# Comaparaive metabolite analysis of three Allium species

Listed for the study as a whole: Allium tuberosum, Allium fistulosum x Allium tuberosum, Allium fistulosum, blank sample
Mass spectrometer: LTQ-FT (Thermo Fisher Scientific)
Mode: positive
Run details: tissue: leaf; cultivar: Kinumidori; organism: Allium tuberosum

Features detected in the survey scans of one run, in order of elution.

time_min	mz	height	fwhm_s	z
27.77	643.242	2.9e4	11	-
27.77	882.684	2.4e4	13	-
27.77	1103.391	2.4e4	20	-
27.77	558.920	2.2e4	67	-
27.77	811.438	2.2e4	54	-
27.77	610.305	2.0e4	137	-
27.80	1103.072	5.6e4	11	-
27.83	609.291	1.1e5	382	-
27.83	1102.821	3.4e4	19	-
27.83	269.811	1.9e4	19	-
27.86	249.206	3.5e4	24	-
27.86	539.620	2.5e4	30	-
27.89	224.012	9.5e4	49	-
27.89	223.064	9.4e4	48	-
27.89	264.090	6.1e4	71	-
27.89	463.130	3.5e4	14	-
27.92	374.160	4.5e4	9	-
27.92	540.947	4.2e4	22	-
27.98	810.872	2.8e4	50	-
27.98	1495.699	2.1e4	13	-
28.04	243.072	5.1e4	7	-
28.04	221.066	5.1e4	13	-
28.10	223.064	6.3e4	12	-
28.10	347.085	3.2e4	34	-
28.10	359.742	2.4e4	37	-
28.14	378.040	3.0e4	10	-
28.14	481.141	2.8e4	63	-
28.14	609.348	2.5e4	10	-
28.17	605.187	4.2e4	10	-
28.17	539.625	2.8e4	30	-
28.17	382.029	2.1e4	24	-
28.17	269.813	1.9e4	32	-
28.20	805.330	9.2e4	8	-
28.20	810.935	4.5e4	39	-
28.20	142.097	3.8e4	17	-
28.20	359.750	2.4e4	17	-
28.23	359.747	2.1e4	26	-
28.26	224.012	1.0e5	53	-
28.26	316.093	6.8e4	129	-
28.26	376.033	2.5e4	26	-
28.26	198.185	2.3e4	34	-
28.26	376.028	2.3e4	126	-
28.26	536.050	1.8e4	19	-
28.29	810.378	4.0e4	77	-
28.29	376.032	2.6e4	113	-
28.32	223.064	8.7e4	17	-
28.32	264.090	5.1e4	11	-
28.32	541.281	2.2e4	61	-
28.32	609.310	2.1e4	24	-
28.39	566.096	4.3e4	9	-
28.39	471.150	3.8e4	9	-
28.39	488.176	3.5e4	9	-
28.42	344.149	4.2e4	9	-
28.45	1118.724	6.1e4	255	1
28.45	610.294	3.8e4	27	-
28.45	142.098	3.4e4	23	-
28.45	511.254	3.3e4	11	-
28.45	503.249	2.7e4	15	-
28.45	382.028	2.2e4	27	-
28.48	529.148	9.1e4	10	-
28.48	488.122	8.9e4	13	-
28.48	1006.500	4.8e4	10	2
28.48	266.233	3.5e4	19	-
28.48	557.187	3.0e4	8	-
28.48	410.202	2.9e4	8	-
28.48	390.112	2.7e4	54	-
28.51	315.096	4.0e4	44	-
28.51	378.029	2.0e4	67	-
28.55	242.074	8.0e4	69	-
28.55	589.322	6.8e4	10	-
28.55	264.090	6.7e4	15	-
28.55	643.241	2.5e4	11	-
28.61	504.244	9.4e4	11	-
28.61	541.137	7.9e4	9	-
28.61	582.164	5.3e4	6	-
28.61	249.206	4.5e4	44	-
28.61	1495.708	2.0e4	11	-
28.67	243.071	8.2e4	34	-
28.67	236.184	4.7e4	41	-
28.70	810.379	3.9e4	49	-
28.70	378.024	2.3e4	17	-
28.70	380.037	1.9e4	64	-
28.73	810.399	8.2e4	361	-
28.73	235.178	2.5e4	46	-
28.73	391.109	2.4e4	39	-
28.73	195.088	2.1e4	30	-
28.77	558.585	3.1e4	39	-
28.77	269.810	1.9e4	24	-
28.80	241.077	6.2e4	11	-
28.80	821.361	3.7e4	21	1
28.80	541.173	2.4e4	11	-
28.80	811.383	2.1e4	13	-
28.83	391.284	2.0e4	19	-
28.86	534.043	1.8e4	21	-
28.89	872.292	3.8e4	28	-
28.89	142.098	3.7e4	35	-
28.89	872.091	2.8e4	33	-
28.92	609.310	2.0e4	54	-
28.92	359.745	2.0e4	22	-
28.95	223.064	1.1e5	40	-
29.01	224.012	1.2e5	24	-
29.01	610.294	3.4e4	22	-
29.07	463.131	4.8e4	64	-
29.07	249.206	4.1e4	51	-
29.11	643.241	8.8e4	9	-
29.11	810.433	5.4e4	253	-
29.11	283.100	3.8e4	142	-
29.14	378.039	3.5e4	37	-
29.14	539.619	2.8e4	20	-
29.14	419.191	1.9e4	26	-
29.14	391.284	1.8e4	9	-
29.17	505.099	6.2e4	147	-
29.17	872.491	3.1e4	31	-
29.17	535.052	2.7e4	68	-
29.17	224.063	2.4e4	15	-
29.20	224.012	1.1e5	20	-
29.20	242.075	6.0e4	7	-
29.20	810.934	4.1e4	20	-
29.23	347.085	3.3e4	72	-
29.23	818.413	2.5e4	31	-
29.23	483.222	2.4e4	9	-
29.23	308.001	2.2e4	44	-
29.23	578.311	2.2e4	37	-
29.23	415.018	2.1e4	42	-
29.23	269.813	2.1e4	15	-
29.26	242.074	8.9e4	51	-
29.26	390.111	3.6e4	26	-
29.29	264.090	7.2e4	43	-
29.29	315.089	3.1e4	84	-
29.29	537.149	2.8e4	38	-
29.32	534.053	1.0e5	118	-
29.32	315.098	4.5e4	11	-
29.32	608.072	3.8e4	111	-
29.32	455.100	3.7e4	7	-
29.32	418.207	3.5e4	9	-
29.35	142.097	3.7e4	20	-
29.35	480.157	2.2e4	57	-
29.38	223.064	1.2e5	16	-
29.38	316.093	9.5e4	78	-
29.38	377.041	7.4e4	266	-
29.38	810.379	3.4e4	27	-
29.38	506.098	2.4e4	76	-
29.41	224.012	1.1e5	20	-
29.41	243.071	8.7e4	42	-
29.41	540.947	3.7e4	11	3
29.41	625.230	2.3e4	18	-
29.41	269.811	2.2e4	40	-
29.41	382.029	2.1e4	20	-
29.41	215.849	2.1e4	18	-
29.44	579.118	2.7e4	27	-
29.47	437.238	2.6e4	9	-
29.50	419.228	8.0e4	7	-
29.50	532.184	5.4e4	7	-
29.50	264.090	5.1e4	7	-
29.50	454.265	3.2e4	9	-
29.50	376.046	2.2e4	21	-
29.53	378.039	3.2e4	20	-
29.53	818.915	1.9e4	80	-
29.53	610.305	1.8e4	89	-
29.56	340.194	1.0e5	11	-
29.56	697.183	8.2e4	11	1
29.56	264.090	6.7e4	25	-
29.56	1011.510	5.5e4	9	2
29.56	420.223	4.2e4	11	-
29.56	283.104	2.3e4	23	-
29.59	558.920	2.4e4	63	-
29.59	378.029	1.9e4	34	-
29.59	609.070	1.9e4	57	-
29.62	812.419	2.3e4	14	-
29.62	1101.665	1.9e4	25	-
29.65	243.071	7.6e4	26	-
29.65	299.026	3.0e4	12	-
29.71	589.066	5.5e4	21	-
29.71	469.354	4.9e4	40	-
29.71	391.108	2.1e4	9	-
29.74	787.317	1.2e5	12	-
29.77	487.164	7.8e4	9	-
29.77	396.223	7.8e4	11	-
29.77	1000.511	7.2e4	12	-
29.77	594.124	6.6e4	10	-
29.77	236.184	5.1e4	53	-
29.77	474.148	5.1e4	14	-
29.77	811.264	3.8e4	14	-
29.77	1103.704	3.1e4	23	-
29.77	282.096	1.8e4	26	-
29.80	258.088	1.1e5	12	-
29.80	627.249	1.0e5	7	-
29.80	361.185	7.7e4	7	-
29.80	999.509	7.6e4	12	2
29.80	325.045	5.3e4	9	-
29.80	479.121	5.2e4	9	-
29.80	609.239	4.0e4	12	-
29.80	327.030	2.0e4	10	-
29.83	163.023	8.7e4	17	-
29.83	757.351	7.2e4	7	-
29.83	673.182	5.0e4	17	-
29.83	1123.676	4.1e4	12	-
29.83	1495.707	4.1e4	12	-
29.86	987.469	7.0e4	10	-
29.86	595.133	6.2e4	12	-
